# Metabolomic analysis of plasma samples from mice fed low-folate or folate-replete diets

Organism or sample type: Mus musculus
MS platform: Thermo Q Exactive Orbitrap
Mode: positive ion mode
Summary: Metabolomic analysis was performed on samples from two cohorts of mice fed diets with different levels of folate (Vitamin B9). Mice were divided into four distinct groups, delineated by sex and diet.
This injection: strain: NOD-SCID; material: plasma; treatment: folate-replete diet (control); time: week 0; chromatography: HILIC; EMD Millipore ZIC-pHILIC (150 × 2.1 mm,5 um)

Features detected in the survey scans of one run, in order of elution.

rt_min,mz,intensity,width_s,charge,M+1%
4.11,134.097,1.5e5,31,-,-
4.11,897.772,1.1e5,65,-,-
4.13,121.065,5.7e5,26,-,-
4.13,83.085,3.6e5,26,-,-
4.13,182.081,2.1e5,27,-,-
4.13,261.144,1.6e5,31,-,-
4.13,126.091,1.4e5,95,-,-
4.13,91.054,1.3e5,36,-,-
4.13,920.768,1.2e5,68,-,-
4.13,156.050,1.1e5,22,-,-
4.13,277.176,9.6e4,24,-,-
4.13,185.092,7.9e4,12,-,-
4.13,139.070,7.8e4,8,-,-
4.15,202.086,8.0e5,26,1,17
4.15,157.086,4.6e5,18,-,-
4.15,225.123,1.8e5,27,-,-
4.15,178.086,1.7e5,31,-,-
4.15,212.069,1.5e5,32,-,-
4.15,91.971,1.4e5,17,-,-
4.15,251.047,1.2e5,59,-,-
4.15,158.109,1.1e5,20,-,-
4.15,849.771,1.1e5,94,-,-
4.15,84.508,1.1e5,9,-,-
4.15,89.618,1.1e5,7,-,-
4.15,318.939,1.0e5,12,-,-
4.15,170.081,9.9e4,31,-,-
4.15,156.111,9.7e4,11,-,-
4.15,97.065,9.5e4,42,-,-
4.15,846.752,9.0e4,25,-,-
4.15,200.165,7.6e4,14,-,-
4.17,212.104,2.9e5,18,-,-
4.17,156.096,1.8e5,18,-,-
4.17,467.163,1.8e5,43,-,-
4.17,184.061,1.4e5,20,-,-
4.17,901.803,1.4e5,81,-,-
4.17,152.082,1.3e5,21,-,-
4.17,92.045,1.2e5,7,-,-
4.17,154.098,1.0e5,31,-,-
4.17,230.103,8.8e4,25,-,-
4.19,219.113,3.1e5,25,-,-
4.19,250.988,1.4e5,105,-,-
4.19,258.109,1.3e5,20,-,-
4.19,850.782,1.1e5,80,-,-
4.19,175.097,9.6e4,7,-,-
4.19,452.737,9.0e4,7,-,-
4.19,179.092,8.6e4,12,-,-
4.19,894.753,7.9e4,30,-,-
4.21,158.081,2.9e5,40,-,-
4.21,257.113,1.8e5,25,-,-
4.21,391.960,1.3e5,105,-,-
4.21,227.103,1.1e5,52,-,-
4.23,335.022,1.0e5,12,-,-
4.23,141.066,1.0e5,28,-,-
4.23,401.247,8.5e4,61,-,-
4.23,173.100,7.5e4,11,-,-
4.25,255.065,1.8e5,29,-,-
4.25,231.084,9.0e4,11,-,-
4.27,138.092,8.3e5,6,-,-
4.27,92.045,1.3e5,10,-,-
4.27,455.213,1.1e5,43,-,-
4.27,84.508,1.0e5,12,-,-
4.27,210.113,9.7e4,31,-,-
4.27,165.091,9.5e4,39,-,-
4.27,128.082,9.2e4,31,-,-
4.27,119.090,9.0e4,19,-,-
4.27,154.050,8.8e4,20,-,-
4.27,167.034,8.0e4,32,-,-
4.27,206.140,7.9e4,13,-,-
4.29,172.097,5.9e5,29,-,-
4.29,112.051,3.7e5,20,-,-
4.29,486.317,1.8e5,87,1,43
4.29,195.088,1.0e5,8,-,-
4.29,120.056,9.1e4,22,-,-
4.29,130.050,9.0e4,12,-,-
4.29,169.134,7.6e4,17,-,-
4.31,212.106,2.5e5,26,-,-
4.31,313.212,8.6e4,18,-,-
4.31,336.181,7.9e4,18,-,-
4.33,189.123,1.0e5,53,-,-
4.33,215.103,8.0e4,51,-,-
4.35,239.100,1.2e5,23,-,-
4.35,193.159,1.1e5,25,-,-
4.35,180.077,1.0e5,16,-,-
4.35,100.112,9.7e4,61,-,-
4.37,168.102,2.7e5,25,-,-
4.37,261.121,1.3e5,69,-,-
4.37,140.047,8.5e4,8,-,-
4.39,123.081,2.3e5,24,-,-
4.39,226.105,2.1e5,23,-,-
4.39,140.107,1.8e5,26,-,-
4.39,134.118,1.1e5,25,-,-
4.39,153.066,9.9e4,38,-,-
4.39,89.618,9.0e4,36,-,-
4.39,481.179,7.7e4,8,-,-
4.41,384.221,1.9e5,136,-,-
4.41,836.745,1.1e5,17,-,-
4.41,245.113,1.1e5,36,-,-
4.41,92.083,8.0e4,36,-,-
4.43,212.106,3.1e5,20,-,-
4.43,327.068,2.6e5,24,-,-
4.43,151.075,2.5e5,30,-,-
4.43,305.087,2.3e5,25,-,-
4.43,136.062,2.2e5,19,-,-
4.43,199.108,1.7e5,32,-,-
4.43,137.060,7.8e4,14,-,-
4.43,165.102,7.6e4,19,-,-
4.45,204.123,4.8e5,29,1,14
4.45,112.076,1.5e5,35,-,-
4.45,129.055,1.3e5,30,-,-
4.45,123.092,1.3e5,121,-,-
4.45,176.038,1.1e5,22,-,-
4.45,166.123,9.2e4,68,-,-
4.45,242.114,8.8e4,24,-,-
4.45,187.097,8.2e4,17,-,-
4.47,186.113,3.0e5,31,-,-
4.47,271.092,2.0e5,18,-,-
4.47,336.193,1.1e5,45,-,-
4.47,621.815,1.0e5,18,-,-
4.47,164.092,8.0e4,22,-,-
4.51,212.085,4.0e5,86,-,-
4.51,115.087,2.9e5,11,-,-
4.51,135.096,2.1e5,16,-,-
4.51,212.109,1.7e5,32,-,-
4.51,141.091,9.1e4,32,-,-
4.51,336.156,8.9e4,20,-,-
4.53,167.070,2.9e5,28,-,-
4.53,396.916,1.5e5,42,-,-
4.53,139.043,1.2e5,16,-,-
4.53,420.332,1.0e5,99,-,-
4.53,84.508,9.7e4,12,-,-
4.53,151.112,8.9e4,43,-,-
4.55,184.097,6.9e5,29,-,-
4.55,186.076,2.4e5,22,-,-
4.55,91.971,1.5e5,14,-,-
4.55,92.046,1.5e5,17,-,-
4.55,87.511,1.2e5,18,-,-
4.55,123.117,8.6e4,14,-,-
4.57,202.108,5.3e5,32,-,-
4.57,114.062,1.8e5,7,-,-
4.57,210.134,1.2e5,20,-,-
4.57,366.210,1.2e5,67,-,-
4.57,226.069,8.8e4,17,-,-
4.57,302.196,8.5e4,19,-,-
4.57,744.589,7.8e4,17,-,-
4.57,127.087,7.6e4,12,-,-
4.59,152.057,1.1e5,22,-,-
4.59,206.140,8.6e4,13,-,-
4.59,218.128,8.3e4,6,-,-
4.59,110.060,8.1e4,13,-,-
4.59,167.034,7.8e4,10,-,-
4.59,203.091,7.3e4,23,-,-
4.61,242.100,4.5e5,25,-,-
4.61,182.085,1.1e5,14,-,-
4.63,85.076,8.7e5,6,-,-
4.63,841.067,8.2e4,25,-,-
4.63,92.082,7.8e4,13,-,-
4.63,185.077,7.7e4,10,-,-
4.63,181.097,7.3e4,11,-,-
4.65,114.062,3.2e5,16,-,-
4.65,136.048,3.0e5,16,-,-
4.65,112.039,1.1e5,18,-,-
4.65,203.111,1.0e5,11,-,-
4.65,127.075,8.7e4,17,-,-
4.65,279.134,8.4e4,6,-,-
4.65,213.160,7.8e4,36,-,-
4.67,115.063,6.9e5,16,-,-
4.67,227.125,6.7e5,12,-,-
4.67,143.082,1.5e5,50,-,-
4.67,116.079,1.4e5,17,-,-
4.67,137.046,1.1e5,28,-,-
4.67,804.404,1.0e5,5,-,-
4.67,173.081,9.2e4,26,-,-
4.67,92.639,7.4e4,23,-,-
4.69,325.154,9.0e5,19,1,14
4.69,328.173,3.7e5,19,-,-
4.69,86.071,2.6e5,14,-,-
4.69,128.954,1.4e5,45,-,-
4.69,139.067,1.3e5,17,-,-
4.69,251.000,1.0e5,125,-,-
4.69,192.102,9.8e4,30,-,-
4.69,229.199,8.8e4,31,-,-
4.69,212.033,7.4e4,12,-,-
4.71,118.082,2.9e5,16,-,-
4.71,217.015,1.6e5,14,-,-
4.71,159.065,9.7e4,18,-,-
4.73,339.141,5.5e5,16,-,-
4.73,327.008,2.8e5,250,-,-
4.73,144.102,2.0e5,30,-,-
4.73,114.099,1.8e5,16,-,-
4.73,135.096,1.8e5,12,-,-
4.73,85.028,1.4e5,24,-,-
4.73,233.163,1.2e5,13,-,-
4.73,496.277,8.8e4,10,-,-
4.73,89.090,7.7e4,8,-,-
4.75,114.069,8.1e5,11,-,-
4.75,114.072,2.8e5,13,-,-
4.75,138.103,2.4e5,16,-,-
4.75,114.073,1.5e5,11,-,-
4.75,437.170,1.2e5,16,-,-
4.75,273.145,1.2e5,37,-,-
4.75,117.051,1.1e5,11,-,-
4.75,206.103,1.1e5,17,-,-
4.75,172.170,9.9e4,10,-,-
4.75,109.076,9.9e4,86,-,-
4.75,167.101,9.9e4,31,-,-
4.75,100.039,9.1e4,31,-,-
4.77,112.051,6.8e5,18,-,-
4.77,134.027,2.4e5,15,-,-
4.77,151.039,1.9e5,26,-,-
4.77,176.071,1.3e5,18,-,-
4.77,371.315,1.0e5,95,-,-
4.77,251.047,9.3e4,19,-,-
4.77,212.165,8.1e4,22,-,-
4.79,190.108,4.5e5,32,-,-
4.79,342.160,2.3e5,13,-,-
4.79,117.081,1.3e5,11,-,-
4.79,193.084,1.2e5,19,-,-
4.79,92.638,8.6e4,26,-,-
4.79,227.139,7.8e4,24,-,-
4.79,200.165,7.5e4,11,-,-
4.81,207.124,3.7e5,230,-,-
4.81,215.139,1.8e5,39,-,-
4.81,208.072,1.7e5,14,-,-
4.81,206.140,9.3e4,14,-,-
4.81,393.290,9.2e4,109,-,-
4.83,84.396,1.8e5,6,-,-
4.83,277.199,1.2e5,102,-,-
4.83,621.813,1.2e5,12,-,-
4.83,84.508,1.2e5,18,-,-
4.83,92.083,9.7e4,11,-,-
4.83,121.028,9.7e4,20,-,-
4.83,257.165,8.2e4,7,-,-
4.83,151.112,8.0e4,12,-,-
4.83,148.087,7.4e4,14,-,-
4.85,98.071,4.8e5,6,-,-
4.85,212.087,4.8e5,5,-,-
4.85,140.082,2.8e5,5,-,-
4.85,289.212,2.8e5,24,-,-
4.85,101.071,2.8e5,5,-,-
4.85,158.112,2.2e5,13,-,-
4.85,136.087,1.5e5,11,-,-
4.85,248.064,1.4e5,21,-,-
4.85,98.060,9.1e4,22,-,-
4.85,195.088,7.9e4,16,-,-
4.87,241.155,4.7e5,44,-,-
4.87,181.053,3.4e5,20,-,-
4.87,120.076,2.0e5,7,-,-
4.87,158.124,1.6e5,10,-,-
4.87,182.030,1.4e5,19,-,-
4.87,185.092,9.8e4,15,-,-
4.87,451.157,9.0e4,8,-,-
4.89,158.111,2.0e5,18,-,-
4.89,212.012,2.0e5,30,-,-
4.89,163.042,1.5e5,23,-,-
4.89,154.044,1.4e5,35,-,-
4.89,116.115,1.3e5,96,-,-
4.89,87.511,1.3e5,19,-,-
4.89,159.115,1.2e5,13,-,-
4.89,158.065,1.1e5,7,-,-
4.89,280.162,9.9e4,25,-,-
4.89,166.123,8.8e4,12,-,-
4.89,157.097,8.5e4,33,-,-
4.89,901.803,8.4e4,18,-,-
4.91,215.094,2.4e5,39,-,-
4.91,74.096,1.7e5,245,-,-
4.91,166.143,1.6e5,11,-,-
4.91,336.180,1.2e5,42,-,-
4.93,212.105,4.1e5,19,-,-
4.93,298.114,2.5e5,21,-,-
4.93,144.138,2.1e5,15,-,-
4.93,150.121,1.5e5,30,-,-
4.93,790.619,1.0e5,44,-,-
4.93,171.117,9.6e4,17,-,-
4.93,120.056,8.0e4,12,-,-
4.93,171.109,8.0e4,33,-,-
4.95,146.118,6.7e5,21,-,-
4.95,168.093,2.3e5,19,-,-
4.95,176.092,2.0e5,25,-,-
4.95,212.016,1.6e5,27,-,-
4.95,92.082,1.4e5,8,-,-
4.95,359.265,1.3e5,32,-,-
4.95,732.552,1.2e5,40,-,-
4.95,193.159,1.1e5,12,-,-
4.95,804.738,9.8e4,7,-,-
4.95,183.102,9.6e4,43,-,-
4.97,152.047,4.4e5,61,-,-
4.97,166.079,4.0e5,11,-,-
4.97,166.031,1.7e5,9,-,-
4.97,120.047,1.7e5,13,-,-
4.97,404.218,1.5e5,29,-,-
4.97,120.087,1.5e5,13,-,-
4.97,244.064,1.4e5,19,-,-
4.97,215.103,1.3e5,35,-,-
4.97,127.075,8.7e4,13,-,-
4.97,127.098,8.4e4,14,-,-
4.99,120.116,2.2e5,13,-,-
4.99,212.176,2.0e5,36,-,-
4.99,199.117,1.6e5,17,-,-
4.99,160.125,1.3e5,13,-,-
4.99,84.508,1.2e5,14,-,-
4.99,81.045,1.1e5,126,-,-
4.99,129.144,1.1e5,18,-,-
4.99,186.160,1.0e5,40,-,-
4.99,191.169,8.6e4,14,-,-
5.01,131.049,8.7e5,20,-,-
5.01,212.085,4.6e5,45,-,-
5.01,119.070,3.3e5,26,-,-
5.01,103.039,2.7e5,29,-,-
5.01,207.113,2.3e5,24,-,-
5.01,107.049,2.1e5,17,-,-
5.01,129.100,1.8e5,12,-,-
5.01,152.107,1.3e5,33,-,-
5.01,160.122,1.1e5,25,-,-
5.01,279.134,8.6e4,14,-,-
5.02,101.060,9.2e5,51,-,-
5.02,229.155,8.1e5,25,-,-
5.02,158.090,4.2e5,19,-,-
5.02,886.116,3.9e5,12,3,107
5.02,167.084,2.3e5,14,-,-
5.02,171.077,2.1e5,44,-,-
5.02,841.067,1.9e5,25,-,-
5.02,99.055,1.5e5,63,-,-
5.02,178.118,1.4e5,18,-,-
5.02,92.083,1.3e5,9,-,-
5.02,380.173,1.3e5,81,-,-
5.02,89.618,9.8e4,15,-,-
5.02,396.168,8.8e4,6,-,-
5.02,92.602,8.8e4,31,-,-
5.04,103.054,9.3e5,18,1,13
5.04,149.060,9.1e5,24,1,15
5.04,834.760,6.8e5,43,-,-
5.04,83.060,5.9e5,12,-,-
5.04,212.105,4.5e5,17,-,-
5.04,166.094,4.1e5,12,-,-
5.04,110.071,3.7e5,5,-,-
5.04,190.086,3.3e5,21,-,-
5.04,101.071,3.3e5,6,-,-
5.04,548.297,2.5e5,20,1,26
5.04,93.070,2.3e5,24,-,-
5.04,144.081,2.1e5,15,-,-
5.04,91.054,2.0e5,20,-,-
5.04,97.076,2.0e5,21,-,-
5.04,136.087,1.8e5,29,-,-
5.04,151.097,1.7e5,9,-,-
5.04,174.107,1.6e5,7,-,-
5.04,203.103,1.6e5,30,-,-
5.04,137.082,1.6e5,13,-,-
5.04,90.055,1.4e5,43,-,-
5.04,119.073,1.4e5,18,-,-
5.04,933.458,1.2e5,50,2,114
5.04,217.140,1.2e5,18,-,-
5.04,115.087,9.4e4,18,-,-
5.04,187.108,8.5e4,14,-,-
5.04,115.050,7.4e4,9,-,-
5.06,140.079,3.6e5,19,-,-
5.06,147.065,3.1e5,24,-,-
5.06,173.137,1.8e5,21,-,-
5.06,77.038,1.7e5,17,-,-
5.06,271.140,1.7e5,30,-,-
5.06,87.511,1.5e5,20,-,-
5.06,168.150,1.4e5,56,-,-
5.06,472.302,1.2e5,68,-,-
5.06,182.085,9.1e4,13,-,-
5.06,132.053,9.0e4,13,-,-
5.06,148.076,8.7e4,8,-,-
5.06,92.676,8.5e4,30,-,-
5.06,363.158,8.0e4,24,-,-
5.06,536.166,7.3e4,13,-,-
5.08,882.774,6.4e5,13,3,131
5.08,210.050,3.8e5,25,-,-
5.08,84.396,2.4e5,37,-,-
5.08,121.078,2.1e5,19,-,-
5.08,169.085,1.8e5,20,-,-
5.08,804.403,1.4e5,24,-,-
5.08,230.158,1.4e5,24,-,-
5.08,208.108,1.3e5,98,-,-
5.08,297.160,1.2e5,125,-,-
5.08,787.663,9.6e4,20,-,-
5.08,112.076,9.3e4,18,-,-
5.08,86.951,9.1e4,38,-,-
5.08,522.356,9.1e4,26,-,-
5.08,87.175,9.0e4,93,-,-
5.08,176.051,8.9e4,20,-,-
5.08,167.101,8.2e4,12,-,-
5.08,434.039,7.9e4,11,-,-
5.08,84.620,7.6e4,26,-,-
5.08,92.713,7.3e4,24,-,-
5.10,276.196,4.4e5,186,-,-
5.10,621.815,2.5e5,19,-,-
5.10,92.639,1.4e5,21,-,-
5.10,744.553,1.2e5,50,-,-
5.10,151.061,1.2e5,12,-,-
5.10,206.140,1.1e5,34,-,-
5.10,394.189,1.1e5,72,-,-
5.10,251.047,9.6e4,26,-,-
5.10,414.245,9.5e4,14,-,-
5.10,801.618,9.0e4,11,-,-
5.10,269.074,8.9e4,15,-,-
5.10,139.112,7.5e4,17,-,-
5.12,182.102,6.2e5,26,-,-
